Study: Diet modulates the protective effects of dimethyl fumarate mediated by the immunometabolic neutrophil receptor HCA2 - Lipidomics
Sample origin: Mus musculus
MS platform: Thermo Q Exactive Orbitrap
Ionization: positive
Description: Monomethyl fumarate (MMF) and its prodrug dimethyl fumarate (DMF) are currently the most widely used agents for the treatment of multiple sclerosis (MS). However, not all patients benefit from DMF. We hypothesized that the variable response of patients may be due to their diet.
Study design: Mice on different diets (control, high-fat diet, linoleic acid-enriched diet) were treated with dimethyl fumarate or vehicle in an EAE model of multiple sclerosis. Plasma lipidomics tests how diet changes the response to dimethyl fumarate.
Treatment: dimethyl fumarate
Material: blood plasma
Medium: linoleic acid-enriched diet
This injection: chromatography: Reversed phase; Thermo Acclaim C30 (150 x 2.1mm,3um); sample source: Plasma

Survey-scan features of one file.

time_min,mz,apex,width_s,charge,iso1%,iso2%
7.06,957.658,6.6e5,14,2,94,-
7.06,1355.784,6.2e5,14,1,73,-
7.06,678.566,6.1e5,11,-,-,-
7.06,944.536,6.0e5,16,1,78,-
7.06,1377.982,5.8e5,11,-,-,-
7.06,1504.029,4.7e5,11,1,75,-
7.06,892.524,3.9e5,14,-,-,-
7.06,1554.044,3.4e5,11,-,-,-
7.06,1135.272,3.2e5,19,2,98,-
7.06,1501.066,2.8e5,19,1,107,-
7.06,864.573,2.2e5,45,-,-,-
7.11,826.533,1.1e7,19,1,54,17
7.11,798.562,3.8e6,22,1,50,-
7.11,1424.090,1.6e6,8,1,77,-
7.11,739.512,1.6e6,14,1,44,-
7.11,727.534,1.4e6,14,-,-,-
7.11,1401.036,1.2e6,11,1,93,-
7.11,664.466,1.1e6,14,-,-,-
7.11,820.545,1.0e6,27,1,53,-
7.11,747.850,9.7e5,22,3,144,-
7.11,683.546,7.9e5,14,-,-,-
7.11,1527.081,6.8e5,11,1,118,-
7.11,494.565,5.5e5,11,-,-,-
7.11,842.507,5.0e5,22,1,54,-
7.11,897.540,4.1e5,11,-,-,-
7.11,778.203,3.9e5,22,-,-,-
7.11,980.634,3.0e5,25,2,147,-
7.11,804.630,2.9e5,14,-,-,-
7.11,808.564,2.7e5,11,-,-,-
7.16,791.527,2.8e6,17,1,42,-
7.16,874.555,2.5e6,11,1,40,-
7.16,719.568,1.3e6,14,1,45,-
7.16,776.573,1.1e6,34,-,-,-
7.16,1427.049,1.0e6,11,1,94,-
7.16,859.516,7.4e5,17,1,41,-
7.16,766.535,7.0e5,17,-,-,-
7.16,701.609,7.0e5,11,-,-,-
7.16,936.147,4.7e5,22,-,-,-
7.16,808.513,4.1e5,17,-,-,-
7.16,959.122,3.4e5,22,-,-,-
